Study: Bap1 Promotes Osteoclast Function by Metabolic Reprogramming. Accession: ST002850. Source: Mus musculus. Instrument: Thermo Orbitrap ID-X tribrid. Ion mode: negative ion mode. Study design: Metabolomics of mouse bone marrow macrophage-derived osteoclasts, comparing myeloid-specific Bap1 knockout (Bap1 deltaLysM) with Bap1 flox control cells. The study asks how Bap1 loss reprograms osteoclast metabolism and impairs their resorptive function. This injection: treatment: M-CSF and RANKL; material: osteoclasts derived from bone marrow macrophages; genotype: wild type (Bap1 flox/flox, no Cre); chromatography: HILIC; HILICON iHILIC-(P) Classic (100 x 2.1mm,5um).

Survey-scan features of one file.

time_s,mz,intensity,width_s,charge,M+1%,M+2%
11,126.905,2.6e4,17,-,-,-
11,123.902,2.6e4,11,-,-,-
11,125.900,1.0e4,6,-,-,-
11,85.004,9.1e3,15,-,-,-
11,137.024,8.4e3,6,-,-,-
11,117.019,7.7e3,11,-,-,-
11,270.813,7.5e3,6,-,-,-
11,103.015,7.0e3,8,-,-,-
11,214.833,6.1e3,9,-,-,-
11,212.835,5.7e3,13,-,-,-
11,100.040,5.5e3,38,-,-,-
11,136.040,5.2e3,38,-,-,-
11,125.899,4.3e3,9,-,-,-
11,125.024,3.7e3,30,-,-,-
11,113.024,3.3e3,38,-,-,-
11,108.057,3.1e3,8,-,-,-
11,127.897,3.1e3,13,-,-,-
11,118.030,3.0e3,38,-,-,-
11,157.052,2.7e3,34,-,-,-
11,115.076,2.7e3,38,-,-,-
11,87.020,2.3e3,11,-,-,-
11,107.050,2.1e3,32,-,-,-
11,170.082,2.1e3,36,-,-,-
11,165.019,2.0e3,36,-,-,-
11,109.029,1.9e3,21,-,-,-
11,115.004,1.7e3,17,-,-,-
11,138.020,1.7e3,36,-,-,-
11,160.052,1.6e3,17,-,-,-
13,155.002,4.9e4,6,-,-,-
13,96.977,2.5e4,8,-,-,-
13,154.947,1.6e4,6,-,-,-
13,80.965,1.6e4,32,-,-,-
13,71.014,2.3e3,38,-,-,-
13,205.867,1.9e3,15,-,-,-
13,111.009,1.8e3,36,-,-,-
13,129.092,1.8e3,17,-,-,-
15,76.970,3.8e4,9,-,-,-
15,95.980,3.7e4,21,1,12,-
15,99.020,2.1e4,11,-,-,-
15,99.926,1.6e4,13,-,-,-
15,85.030,8.9e3,40,-,-,-
15,133.041,2.4e3,38,-,-,-
15,148.924,2.1e3,34,-,-,-
17,93.001,1.7e4,34,-,-,-
17,255.229,5.2e3,6,-,-,-
17,130.051,5.2e3,38,-,-,-
17,183.077,1.7e3,25,-,-,-
19,87.009,1.3e4,19,-,-,-
19,92.022,5.8e3,38,-,-,-
19,96.009,4.6e3,38,-,-,-
19,99.045,4.4e3,38,-,-,-
19,325.184,3.2e3,19,-,-,-
19,146.046,2.6e3,38,-,-,-
19,117.056,2.2e3,36,-,-,-
19,166.051,1.9e3,34,-,-,-
19,227.129,1.7e3,30,-,-,-
21,83.025,3.5e4,23,1,3,-
21,89.024,2.1e4,41,-,-,-
21,134.047,1.7e4,15,-,-,-
21,146.025,3.2e3,38,-,-,-
21,298.913,3.1e3,11,-,-,-
21,380.906,2.6e3,32,-,-,-
21,98.967,2.6e3,23,-,-,-
21,439.878,2.4e3,29,-,-,-
21,440.870,2.1e3,11,-,-,-
21,138.987,2.1e3,38,-,-,-
21,111.045,2.1e3,38,-,-,-
21,120.067,2.1e3,36,-,-,-
22,118.927,3.1e3,36,-,-,-
22,111.056,2.2e3,36,-,-,-
22,136.077,2.2e3,38,-,-,-
22,133.051,1.7e3,36,-,-,-
24,75.009,1.1e4,13,-,-,-
24,117.929,1.1e4,21,-,-,-
24,127.040,2.5e3,38,-,-,-
26,112.040,3.4e3,36,-,-,-
30,99.020,2.2e4,19,-,-,-
30,94.030,3.1e3,38,-,-,-
30,157.050,3.0e3,38,-,-,-
30,173.957,3.0e3,34,-,-,-
30,150.056,2.8e3,38,-,-,-
32,195.906,1.6e4,34,1,12,-
32,276.932,1.4e4,34,-,-,-
32,235.954,8.1e3,36,-,-,-
32,170.997,8.0e3,36,-,-,-
32,273.883,5.5e3,29,-,-,-
32,232.925,5.2e3,36,-,-,-
32,208.935,4.9e3,32,-,-,-
32,147.030,4.8e3,38,-,-,-
32,135.971,4.7e3,36,-,-,-
32,335.902,4.1e3,29,-,-,-
32,257.925,3.5e3,32,-,-,-
32,197.958,2.9e3,34,-,-,-
32,270.102,2.6e3,17,-,-,-
32,380.904,2.5e3,23,-,-,-
32,585.339,2.5e3,30,1,57,-
32,280.903,2.4e3,19,-,-,-
32,144.066,2.3e3,38,-,-,-
32,187.061,2.1e3,38,-,-,-
32,112.999,2.1e3,38,-,-,-
32,274.881,1.9e3,29,-,-,-
32,154.051,1.8e3,36,-,-,-
32,196.904,1.8e3,23,-,-,-
32,229.072,1.8e3,23,-,-,-
32,199.061,1.8e3,17,-,-,-
34,272.883,2.8e4,32,-,-,-
34,154.947,2.7e4,25,-,-,-
34,172.958,2.4e4,36,-,-,-
34,99.926,2.0e4,23,-,-,-
34,258.921,1.4e4,34,-,-,-
34,132.929,1.4e4,10,-,-,-
34,117.929,1.2e4,10,-,-,-
34,114.056,7.5e3,34,-,-,-
34,298.914,3.6e3,32,-,-,-
34,585.345,3.5e3,32,1,40,-
34,155.947,2.6e3,32,-,-,-
34,259.921,2.4e3,25,-,-,-
34,156.998,2.0e3,27,-,-,-
34,126.020,1.9e3,29,-,-,-
34,396.864,1.6e3,30,-,-,-
36,130.931,3.1e4,11,-,-,-
36,336.898,1.3e4,32,-,-,-
36,198.954,1.2e4,36,-,-,-
36,103.040,5.3e3,40,-,-,-
36,113.061,4.9e3,36,-,-,-
36,114.934,4.8e3,36,-,-,-
36,185.082,4.0e3,38,-,-,-
36,275.935,4.0e3,21,-,-,-
36,440.873,2.7e3,30,-,-,-
36,196.903,2.7e3,15,-,-,-
36,277.931,2.5e3,32,-,-,-
36,79.030,2.2e3,29,-,-,-
36,358.880,2.0e3,34,-,-,-
36,316.890,1.9e3,19,-,-,-
36,210.932,1.8e3,30,-,-,-
36,227.165,1.8e3,21,-,-,-
36,186.114,1.6e3,36,-,-,-
38,83.025,3.3e4,8,-,-,-
38,99.020,2.0e4,8,-,-,-
38,157.123,6.8e3,36,1,12,-
38,168.050,3.9e3,36,-,-,-
38,260.918,2.3e3,15,-,-,-
38,201.077,2.0e3,34,-,-,-
40,97.066,2.5e3,36,-,-,-
40,112.004,1.9e3,19,-,-,-
41,100.926,2.2e3,34,-,-,-
41,350.860,2.0e3,30,-,-,-
43,154.947,2.4e4,11,-,-,-
43,97.041,8.4e3,40,-,-,-
43,156.041,2.4e3,36,-,-,-
43,161.082,1.7e3,32,-,-,-
45,233.103,1.7e3,23,-,-,-
47,123.902,8.2e3,9,-,-,-
47,127.015,4.9e3,40,-,-,-
49,325.166,3.0e4,7,-,-,-
49,259.112,2.7e4,10,-,-,-
49,351.221,2.7e4,10,-,-,-
49,96.970,1.3e4,22,-,-,-
49,88.004,1.1e4,51,-,-,-
51,353.215,5.8e4,7,-,-,-
51,337.205,5.0e4,7,-,-,-
51,141.021,2.5e4,7,-,-,-
51,234.064,2.2e4,8,-,-,-
51,68.014,1.6e4,12,-,-,-
52,881.520,5.7e4,5,-,-,-
52,531.273,5.6e4,7,-,-,-
52,297.280,5.4e4,7,-,-,-
52,787.532,5.4e4,7,-,-,-
52,313.238,5.1e4,8,-,-,-
52,315.253,4.9e4,8,-,-,-
52,249.150,4.7e4,8,-,-,-
52,116.025,4.5e4,8,-,-,-
52,209.155,4.5e4,7,-,-,-
52,187.134,4.1e4,12,-,-,-
52,236.096,3.5e4,7,-,-,-
52,243.197,3.3e4,10,-,-,-
52,510.292,3.2e4,10,-,-,-
52,794.506,3.2e4,10,-,-,-
52,132.020,3.0e4,12,-,-,-
52,237.125,2.8e4,38,-,-,-
52,769.498,2.8e4,8,-,-,-
52,871.533,2.7e4,10,-,-,-
52,145.050,2.6e4,8,-,-,-
52,775.542,2.0e4,7,-,-,-
52,833.512,1.7e4,8,-,-,-
54,70.816,5.9e4,7,-,-,-
54,213.150,5.2e4,15,-,-,-
54,285.207,4.3e4,8,-,-,-
54,277.181,2.8e4,8,-,-,-
54,101.024,2.5e4,10,-,-,-
54,119.025,2.2e4,13,-,-,-
56,201.113,5.7e4,12,-,-,-
56,185.118,5.5e4,18,-,-,-
56,443.288,5.1e4,7,-,-,-
56,199.134,4.9e4,13,-,-,-
56,299.201,4.5e4,10,-,-,-
56,129.055,4.3e4,8,-,-,-
56,183.139,3.5e4,10,-,-,-
56,153.092,3.2e4,13,-,-,-
56,362.207,2.9e4,8,-,-,-
56,169.123,2.9e4,7,-,-,-
56,215.165,2.8e4,8,-,-,-
56,301.158,2.1e4,8,-,-,-
56,115.051,1.2e4,51,-,-,-
56,111.020,1.2e4,50,-,-,-
56,114.056,1.1e4,17,-,-,-
57,107.025,5.9e4,8,-,-,-
57,366.149,4.0e4,10,-,-,-
57,429.272,3.6e4,7,-,-,-
57,141.092,2.7e4,7,-,-,-
57,447.261,2.7e4,12,-,-,-
57,197.118,2.0e4,12,-,-,-
57,92.025,1.5e4,12,-,-,-
59,207.012,5.3e4,7,-,-,-
59,470.299,5.3e4,8,-,-,-
59,227.129,3.8e4,8,-,-,-
59,431.197,2.6e4,18,-,-,-
59,229.145,2.3e4,8,-,-,-
59,199.109,2.2e4,8,-,-,-
59,502.269,1.9e4,13,-,-,-
59,316.133,1.8e4,7,-,-,-
59,215.093,1.8e4,25,-,-,-
60,415.256,5.7e4,10,-,-,-
60,189.113,5.2e4,8,-,-,-
60,445.267,4.2e4,8,-,-,-
60,790.533,4.2e4,7,-,-,-
60,183.103,4.1e4,8,-,-,-
60,93.035,3.7e4,5,-,-,-
60,145.087,3.3e4,12,-,-,-
60,199.098,2.7e4,17,-,-,-
60,352.133,2.6e4,15,-,-,-
60,155.071,2.1e4,20,-,-,-
60,241.108,1.9e4,23,-,-,-
62,746.510,6.1e4,7,-,-,-
62,316.167,5.5e4,5,-,-,-
62,441.272,5.3e4,10,-,-,-
62,429.218,5.0e4,10,-,-,-
62,149.061,5.0e4,10,-,-,-
62,431.231,4.9e4,13,-,-,-
62,456.283,4.9e4,8,-,-,-
62,403.202,4.7e4,7,-,-,-
62,774.537,4.6e4,15,-,-,-
62,449.241,4.6e4,7,-,-,-
62,607.389,4.5e4,7,-,-,-
62,155.083,4.4e4,7,-,-,-
62,762.508,3.8e4,7,-,-,-
62,684.261,3.5e4,7,-,-,-
62,528.247,3.3e4,7,-,-,-
62,173.082,3.2e4,13,-,-,-
62,772.528,3.2e4,12,-,-,-
62,738.510,2.8e4,7,-,-,-
62,463.256,2.6e4,12,-,-,-
62,398.172,2.1e4,12,-,-,-
62,459.228,2.0e4,8,-,-,-
62,154.087,1.6e4,13,-,-,-
64,173.118,5.4e4,18,-,-,-
64,712.291,4.7e4,10,-,-,-
64,447.192,4.6e4,7,-,-,-
64,498.293,3.9e4,15,-,-,-
64,557.330,3.8e4,10,-,-,-
64,710.314,3.5e4,7,-,-,-
64,461.242,3.3e4,13,-,-,-
64,302.654,3.2e4,15,-,-,-
64,494.299,3.2e4,7,-,-,-
64,169.087,3.1e4,12,-,-,-
64,344.182,3.1e4,12,-,-,-
64,541.336,3.1e4,10,-,-,-
64,437.277,3.0e4,8,-,-,-
64,382.144,2.9e4,7,-,-,-
64,392.165,2.9e4,15,-,-,-
64,155.119,2.7e4,7,-,-,-
64,433.213,2.7e4,7,-,-,-
64,239.060,2.6e4,12,-,-,-
64,171.066,2.2e4,25,-,-,-
64,243.124,2.0e4,26,-,-,-
64,125.899,1.9e4,8,-,-,-
64,488.253,1.7e4,13,-,-,-
65,722.408,6.0e4,8,-,-,-
65,229.120,5.9e4,12,-,-,-
65,423.261,5.8e4,8,-,-,-
65,459.202,5.8e4,5,-,-,-
65,336.327,5.3e4,7,-,-,-
65,159.066,5.3e4,8,-,-,-
65,288.102,5.0e4,7,-,-,-
65,419.197,5.0e4,15,-,-,-
65,482.299,5.0e4,10,-,-,-
65,527.321,4.6e4,10,-,-,-
65,445.212,4.3e4,10,-,-,-
65,556.303,4.1e4,7,-,-,-
65,329.269,4.0e4,12,-,-,-
65,502.288,4.0e4,8,-,-,-
65,211.134,3.2e4,13,-,-,-
65,617.330,2.8e4,13,-,-,-
65,131.071,2.8e4,10,-,-,-
65,476.251,2.7e4,12,-,-,-
65,334.685,2.3e4,8,-,-,-
65,127.040,2.1e4,17,-,-,-
65,172.098,1.7e4,7,-,-,-
65,585.326,1.2e4,12,-,-,-
67,518.263,5.7e4,10,-,-,-
67,870.582,5.7e4,8,1,31,-
67,143.071,5.3e4,12,-,-,-
67,555.314,4.8e4,13,-,-,-
67,312.157,3.8e4,10,-,-,-
67,242.146,3.2e4,10,-,-,-
67,219.175,3.1e4,8,-,-,-
67,483.752,2.7e4,7,-,-,-
67,357.688,2.5e4,8,-,-,-
67,681.392,2.4e4,7,-,-,-
69,792.539,5.8e4,12,1,46,-
69,488.273,5.1e4,10,-,-,-
69,291.102,4.5e4,8,-,-,-
69,185.082,4.5e4,18,-,-,-
69,302.151,4.2e4,7,-,-,-
69,243.160,4.1e4,13,-,-,-
69,165.041,4.1e4,10,-,-,-
69,194.013,3.8e4,10,-,-,-
69,505.267,3.7e4,12,-,-,-
69,492.247,3.5e4,10,-,-,-
69,846.585,3.4e4,7,-,-,-
69,306.146,3.4e4,7,-,-,-
69,171.121,2.9e4,8,-,-,-
69,193.087,2.8e4,7,-,-,-
69,538.300,2.6e4,10,-,-,-
69,491.251,2.4e4,7,-,-,-
69,130.041,2.4e4,15,-,-,-
69,252.130,2.4e4,13,-,-,-
69,101.024,2.1e4,30,-,-,-
69,519.768,2.1e4,10,-,-,-
69,448.220,2.0e4,22,-,-,-
69,237.092,1.9e4,7,-,-,-
69,506.262,1.8e4,10,-,-,-
69,116.025,1.6e4,18,-,-,-
69,161.082,1.5e4,10,-,-,-
70,159.103,5.6e4,10,-,-,-
70,200.129,3.4e4,7,-,-,-
70,472.224,3.2e4,12,-,-,-
70,437.252,2.6e4,10,-,-,-
70,460.224,2.5e4,13,-,-,-
70,490.235,2.2e4,8,-,-,-
70,259.119,1.5e4,33,-,-,-
70,82.041,1.4e4,30,-,-,-
72,337.090,5.7e4,8,-,-,-
72,215.104,5.5e4,10,-,-,-
72,462.299,5.0e4,7,-,-,-
72,395.230,4.9e4,8,-,-,-
72,261.125,4.4e4,8,-,-,-
72,153.981,3.9e4,8,-,-,-
72,311.107,3.8e4,8,-,-,-
72,464.315,3.8e4,8,-,-,-
72,423.171,3.7e4,8,-,-,-
72,117.056,3.7e4,13,-,-,-
72,320.128,3.7e4,18,-,-,-
72,446.208,3.5e4,10,-,-,-
72,466.267,3.3e4,8,-,-,-
72,462.236,3.2e4,13,-,-,-
72,316.133,3.1e4,8,-,-,-
72,476.219,3.0e4,15,-,-,-
72,157.051,2.6e4,22,-,-,-
72,373.188,2.3e4,8,-,-,-
72,247.076,2.0e4,8,-,-,-
72,429.236,2.0e4,10,-,-,-
72,413.205,1.8e4,7,-,-,-
72,471.283,1.6e4,7,-,-,-
72,99.045,1.2e4,8,-,-,-
74,336.156,5.9e4,10,-,-,-
74,191.129,5.6e4,8,-,-,-
74,332.183,5.5e4,10,-,-,-
74,171.023,4.6e4,7,-,-,-
74,290.118,4.5e4,17,-,-,-
74,120.057,4.5e4,10,-,-,-
74,474.257,3.9e4,13,-,-,-
74,405.181,3.5e4,17,-,-,-
74,387.189,3.3e4,7,-,-,-
74,425.241,3.2e4,8,-,-,-
74,763.559,3.2e4,7,-,-,-
74,529.300,3.2e4,13,-,-,-
74,478.231,3.0e4,18,-,-,-
74,131.035,2.7e4,8,-,-,-
74,256.641,2.7e4,13,-,-,-
74,151.040,2.6e4,10,-,-,-
74,189.077,2.6e4,10,-,-,-
74,541.300,2.5e4,17,-,-,-
74,247.119,2.4e4,7,-,-,-
74,143.035,2.4e4,25,-,-,-
74,511.289,2.1e4,12,-,-,-
74,235.138,2.0e4,12,-,-,-
74,430.210,2.0e4,10,-,-,-
74,118.041,1.9e4,12,-,-,-
74,514.289,1.8e4,17,-,-,-
74,123.056,1.6e4,18,-,-,-
74,203.093,1.3e4,12,-,-,-
74,147.030,1.3e4,22,-,-,-
75,316.151,4.9e4,8,-,-,-
75,499.289,4.2e4,13,-,-,-
75,361.155,3.8e4,13,-,-,-
75,146.908,3.8e4,8,-,-,-
75,451.220,3.7e4,20,-,-,-
75,133.992,3.5e4,5,-,-,-
75,298.141,2.7e4,8,-,-,-
